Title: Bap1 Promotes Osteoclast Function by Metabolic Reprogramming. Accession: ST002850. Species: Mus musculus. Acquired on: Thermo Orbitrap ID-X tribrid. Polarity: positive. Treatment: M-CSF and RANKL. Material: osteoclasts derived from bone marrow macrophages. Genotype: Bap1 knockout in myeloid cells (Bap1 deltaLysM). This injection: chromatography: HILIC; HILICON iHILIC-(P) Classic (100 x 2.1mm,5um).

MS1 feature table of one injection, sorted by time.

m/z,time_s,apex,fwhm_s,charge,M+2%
302.896,839,3.1e3,99,-,-
193.108,839,3.0e3,12,-,-
618.790,839,2.8e3,51,-,-
260.915,839,2.8e3,63,-,-
140.107,839,2.6e3,12,-,-
478.819,839,2.3e3,14,-,-
209.129,839,2.3e3,23,-,-
169.076,839,2.3e3,19,-,-
552.857,841,7.0e3,23,-,-
342.876,841,4.5e3,25,-,-
132.077,841,3.5e3,47,-,-
355.954,841,3.0e3,82,-,-
284.170,841,2.3e3,47,-,-
131.118,843,4.7e4,148,-,-
393.920,843,8.5e3,41,-,-
202.925,843,7.6e3,61,-,-
98.073,843,3.4e3,14,-,-
117.102,843,2.9e3,41,-,-
157.061,843,2.7e3,29,-,-
211.144,843,2.5e3,12,-,-
138.103,843,2.4e3,17,-,-
159.067,843,2.2e3,18,-,-
388.254,843,2.2e3,16,-,-
134.096,843,2.1e3,16,-,-
136.062,845,5.6e4,51,-,-
102.128,845,4.5e4,19,-,-
194.084,845,1.3e4,10,1,-
236.950,845,1.2e4,63,-,-
640.785,845,3.7e3,119,-,-
162.128,845,3.6e3,16,-,-
261.949,845,3.3e3,17,-,-
299.959,845,3.2e3,76,-,-
220.118,845,3.0e3,31,-,-
572.851,845,2.9e3,113,-,-
169.134,845,2.2e3,18,-,-
210.112,845,2.1e3,21,-,-
115.087,847,5.2e4,18,-,-
105.034,847,3.1e3,66,-,-
137.046,847,2.7e3,31,-,-
218.949,847,2.3e3,57,-,-
440.851,847,2.3e3,22,-,-
520.817,849,3.2e3,51,-,-
173.082,849,2.9e3,18,-,-
187.097,849,2.8e3,16,-,-
142.098,849,2.7e3,61,-,-
212.165,849,2.6e3,19,-,-
160.045,849,2.5e3,33,-,-
251.200,849,2.1e3,16,-,-
115.070,851,3.1e3,43,-,-
343.145,853,6.4e4,27,2,-
100.076,853,2.1e4,14,-,-
111.080,853,4.8e3,19,-,-
476.852,853,3.7e3,82,-,-
314.928,853,3.0e3,53,-,-
121.040,853,2.7e3,29,-,-
198.112,853,2.7e3,18,-,-
165.066,853,2.3e3,45,-,-
209.128,853,2.2e3,22,-,-
335.926,855,4.9e3,154,-,-
685.282,855,4.6e3,25,-,-
392.905,855,2.7e3,20,-,-
380.874,855,2.5e3,12,-,-
162.103,855,2.3e3,31,-,-
74.097,857,4.3e4,14,-,-
280.914,857,7.0e3,43,-,-
412.864,857,3.9e3,49,-,-
410.041,857,3.6e3,14,-,-
176.966,857,3.2e3,21,-,-
172.133,857,2.7e3,43,-,-
218.940,857,2.7e3,27,-,-
173.092,857,2.3e3,14,-,-
176.977,859,3.3e3,97,-,-
224.950,859,2.8e3,88,-,-
214.927,859,2.7e3,62,-,-
258.978,859,2.3e3,12,-,-
194.085,861,1.6e4,20,-,-
436.831,861,2.7e3,51,-,-
274.944,861,2.7e3,12,-,-
126.103,861,2.6e3,16,-,-
135.092,861,2.4e3,20,-,-
83.061,861,2.4e3,16,-,-
111.080,863,5.5e3,12,-,-
75.100,863,2.9e3,25,-,-
72.044,865,2.8e3,41,-,-
131.118,866,4.2e4,12,-,-
273.955,866,3.0e3,55,-,-
411.918,866,3.0e3,41,-,-
124.051,866,2.6e3,20,-,-
100.112,866,2.4e3,39,-,-
144.982,868,1.1e5,12,-,-
173.479,868,1.1e4,27,-,-
213.095,868,2.8e3,33,-,-
158.961,870,3.5e4,86,-,-
230.139,870,2.9e3,31,-,-
162.034,870,2.4e3,35,-,-
194.085,872,1.6e4,10,-,-
171.113,874,6.5e4,12,-,-
111.080,874,7.3e3,14,-,-
212.101,874,3.7e3,27,-,-
108.044,874,3.1e3,24,-,-
